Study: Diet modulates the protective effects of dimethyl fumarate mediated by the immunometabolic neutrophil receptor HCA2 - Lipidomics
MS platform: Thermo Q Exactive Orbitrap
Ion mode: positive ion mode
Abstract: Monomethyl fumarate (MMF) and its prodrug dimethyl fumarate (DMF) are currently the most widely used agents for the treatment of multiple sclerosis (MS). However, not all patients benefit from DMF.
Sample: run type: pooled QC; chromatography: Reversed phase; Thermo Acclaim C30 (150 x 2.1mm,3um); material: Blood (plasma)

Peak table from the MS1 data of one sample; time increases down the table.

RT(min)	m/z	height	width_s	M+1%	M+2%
2.16	394.329	1.4e6	11	24	-
2.16	580.277	5.3e5	11	-	-
2.16	524.310	2.4e5	11	-	-
2.19	542.321	1.2e7	11	32	6
2.19	455.270	6.7e6	10	31	4
2.19	372.308	2.8e6	10	24	-
2.19	564.303	1.9e6	11	33	-
2.19	809.491	2.4e5	8	-	-
2.22	505.230	5.2e5	11	-	-
2.22	371.324	3.2e5	8	-	-
2.22	947.586	2.9e5	14	-	-
2.22	734.970	2.8e5	31	-	-
2.22	393.306	2.8e5	8	-	-
2.22	268.262	2.7e5	11	-	-
2.22	621.070	2.3e5	34	-	-
2.25	556.277	1.6e6	11	24	22
2.25	492.306	1.4e6	22	-	-
2.25	383.201	5.4e5	8	-	-
2.25	300.288	4.6e5	10	-	-
2.25	755.467	4.5e5	14	-	-
2.25	925.071	4.2e5	11	177	-
2.25	860.870	3.4e5	10	-	-
2.25	958.341	2.4e5	8	-	-
2.25	480.306	2.2e5	14	-	-
2.28	490.288	1.2e7	11	26	-
2.28	540.303	6.0e6	11	29	-
2.28	506.262	2.2e6	11	35	-
2.28	739.493	2.1e6	13	43	9
2.28	481.230	1.5e6	11	31	-
2.28	500.310	1.4e6	11	23	-
2.28	878.564	6.0e5	10	-	-
2.28	347.015	5.6e5	6	-	-
2.28	892.303	4.6e5	12	107	-
2.28	744.968	3.8e5	10	-	-
2.28	832.520	3.7e5	12	-	-
2.28	857.270	3.5e5	11	-	-
2.28	857.053	3.5e5	16	-	-
2.28	848.781	3.3e5	12	-	-
2.28	650.756	3.2e5	14	-	-
2.28	934.584	3.2e5	8	-	-
2.28	361.271	2.9e5	13	-	-
2.28	811.008	2.6e5	8	-	-
2.32	450.295	3.0e6	12	21	-
2.32	431.214	2.7e6	10	28	-
2.32	957.589	1.6e6	18	-	-
2.32	935.607	1.6e6	8	-	-
2.32	985.617	1.0e6	10	50	-
2.32	621.300	8.8e5	10	40	-
2.32	1007.602	8.7e5	10	-	-
2.32	835.288	7.6e5	8	-	-
2.32	603.289	7.2e5	12	-	-
2.32	870.038	4.7e5	11	-	-
2.32	722.454	3.7e5	10	-	-
2.32	890.221	3.2e5	11	-	-
2.32	813.307	3.2e5	8	-	-
2.32	970.105	3.1e5	8	-	-
2.32	969.347	3.0e5	10	-	-
2.36	398.324	1.5e6	11	-	-
2.36	471.265	9.6e5	10	-	-
2.36	859.534	3.7e5	11	-	-
2.36	858.781	3.3e5	11	-	-
2.36	689.935	3.2e5	10	-	-
2.36	777.737	2.4e5	11	-	-
2.38	516.303	9.5e6	15	33	-
2.38	606.292	3.8e6	9	37	13
2.38	1057.617	2.6e6	6	45	-
2.38	457.230	2.5e6	9	-	-
2.38	983.603	2.2e6	9	45	-
2.38	1033.617	2.1e6	6	-	-
2.38	532.277	2.0e6	9	30	-
2.38	962.628	8.4e5	6	-	-
2.42	1083.632	5.9e6	7	66	-
2.42	987.635	5.5e6	10	-	-
2.42	476.310	4.6e6	13	32	-
2.42	1009.617	3.7e6	7	-	-
2.42	531.245	3.4e6	12	28	-
2.42	1011.634	2.4e6	9	-	-
2.42	913.234	1.3e6	9	-	-
2.42	958.594	8.1e5	15	-	-
2.47	1035.634	8.6e6	13	63	-
2.47	512.332	8.3e6	14	-	-
2.47	1135.664	8.3e6	9	69	-
2.47	1133.647	6.8e6	11	80	-
2.47	1059.633	6.1e6	10	62	-
2.47	550.326	4.0e6	13	33	-
2.47	899.900	8.8e5	12	-	-
2.52	582.292	3.7e6	13	-	-
2.52	526.290	2.6e6	9	-	-
2.52	1101.620	1.9e6	22	-	-
2.57	1628.978	4.7e6	13	-	-
2.57	869.541	1.9e6	26	-	-
2.62	1604.977	6.3e6	13	143	-
2.62	1073.646	2.2e6	17	-	-
2.65	1001.652	5.8e6	8	-	-
2.65	502.290	5.7e6	11	-	-
2.65	1322.317	4.6e6	8	-	-
2.65	1558.996	4.3e6	7	116	-
2.65	1333.815	3.9e6	11	-	-
2.65	825.180	1.6e6	25	-	-
2.65	893.058	1.5e6	29	-	-
